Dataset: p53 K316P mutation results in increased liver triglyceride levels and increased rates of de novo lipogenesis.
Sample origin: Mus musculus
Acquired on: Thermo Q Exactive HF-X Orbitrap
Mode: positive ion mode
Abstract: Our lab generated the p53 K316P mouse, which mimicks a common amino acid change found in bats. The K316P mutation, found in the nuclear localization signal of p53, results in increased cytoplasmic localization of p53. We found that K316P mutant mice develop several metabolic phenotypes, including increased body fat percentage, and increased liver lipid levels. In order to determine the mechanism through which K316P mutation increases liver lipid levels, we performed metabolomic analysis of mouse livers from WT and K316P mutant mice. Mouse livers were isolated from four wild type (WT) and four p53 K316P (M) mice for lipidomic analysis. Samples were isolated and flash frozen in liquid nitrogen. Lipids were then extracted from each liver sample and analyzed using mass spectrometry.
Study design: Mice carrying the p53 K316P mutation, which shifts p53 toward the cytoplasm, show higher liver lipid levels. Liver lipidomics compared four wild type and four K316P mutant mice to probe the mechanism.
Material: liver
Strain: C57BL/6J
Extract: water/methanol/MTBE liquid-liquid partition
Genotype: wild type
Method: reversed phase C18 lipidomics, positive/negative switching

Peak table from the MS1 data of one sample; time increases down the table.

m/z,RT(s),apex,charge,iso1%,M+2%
1619.256,704,3.4e6,1,105,-
928.711,704,2.6e6,-,-,-
1582.236,704,2.4e6,-,-,-
263.237,704,2.1e6,-,-,-
1655.342,705,1.7e7,1,101,52
1571.247,705,7.5e6,1,95,-
218.669,705,4.1e6,-,-,-
839.702,707,9.9e6,1,85,-
1611.834,707,8.3e6,-,-,-
477.394,707,7.4e6,1,50,-
200.128,707,3.7e6,-,-,-
218.672,708,4.4e6,-,-,-
1594.238,708,3.3e6,-,-,-
1586.328,709,1.3e7,1,35,-
758.606,709,1.1e7,1,34,-
1573.257,709,9.2e6,-,-,-
646.613,709,9.2e6,1,46,-
788.069,709,7.6e6,-,-,-
617.588,709,7.6e6,1,32,-
1545.225,709,6.6e6,1,109,-
1610.332,709,5.1e6,-,-,-
1585.320,709,4.9e6,-,-,-
226.120,709,4.5e6,-,-,-
1615.798,709,3.2e6,-,-,-
1596.820,711,1.1e7,1,56,77
1561.262,711,7.5e6,1,107,59
1612.285,711,6.6e6,1,98,-
1569.235,711,5.1e6,1,72,-
610.594,711,4.9e6,-,-,-
218.675,711,3.2e6,-,-,-
633.582,712,3.1e7,1,42,10
824.618,712,1.7e7,-,-,-
664.587,712,7.2e6,-,-,-
683.599,712,6.2e6,1,62,-
1609.822,712,6.2e6,1,74,-
558.561,712,5.6e6,-,-,-
647.562,712,5.5e6,-,-,-
594.583,712,5.3e6,1,45,-
1202.979,712,4.1e6,2,150,-
363.290,712,3.2e6,-,-,-
630.556,712,2.6e6,-,-,-
1215.988,712,2.5e6,2,107,-
329.168,712,1.3e6,-,-,-
750.577,713,3.2e7,1,47,-
1619.331,713,1.5e7,1,103,62
262.253,713,1.3e7,1,19,-
620.598,713,1.2e7,1,51,-
876.685,713,1.0e7,1,74,-
584.577,713,9.5e6,1,41,-
616.565,713,9.0e6,-,-,-
801.622,713,6.3e6,-,-,-
626.586,713,6.1e6,-,-,-
748.587,713,4.5e6,-,-,-
853.688,713,4.4e6,-,-,-
773.656,713,3.0e6,-,-,-
895.698,713,2.9e6,-,-,-
797.587,713,2.2e6,-,-,-
684.569,713,1.8e6,-,-,-
636.557,713,1.7e6,-,-,-
1637.301,713,1.6e6,-,-,-
280.264,713,1.5e6,-,-,-
379.284,713,1.5e6,-,-,-
381.300,713,1.3e6,-,-,-
811.689,715,1.4e7,-,-,-
668.595,715,1.4e7,1,45,-
848.639,715,1.3e7,1,58,-
612.609,715,1.1e7,1,43,-
655.567,715,8.5e6,1,40,-
654.640,715,7.2e6,-,-,-
669.544,715,5.4e6,-,-,-
607.565,715,4.7e6,-,-,-
858.637,715,4.5e6,1,55,-
493.389,715,4.4e6,-,-,-
523.472,715,3.7e6,1,29,-
658.553,715,3.7e6,-,-,-
797.626,715,3.6e6,-,-,-
677.548,715,3.4e6,-,-,-
685.610,715,2.8e6,-,-,-
467.373,715,2.7e6,-,-,-
804.553,715,2.6e6,-,-,-
355.284,715,2.6e6,-,-,-
737.568,715,2.4e6,-,-,-
549.489,715,2.4e6,-,-,-
740.641,715,2.3e6,1,63,-
637.557,715,1.9e6,-,-,-
659.523,715,1.5e6,-,-,-
565.520,715,1.4e6,-,-,-
830.568,715,1.3e6,-,-,-
868.679,716,2.4e7,-,-,-
680.583,716,9.8e6,1,46,18
808.584,716,9.2e6,-,-,-
780.554,716,5.2e6,1,42,-
1618.336,716,4.2e6,-,-,-
870.685,716,4.1e6,-,-,-
654.568,716,3.9e6,-,-,-
591.535,716,3.1e6,-,-,-
685.540,716,3.0e6,-,-,-
959.732,716,2.3e6,-,-,-
770.564,716,2.1e6,-,-,-
711.556,716,2.1e6,-,-,-
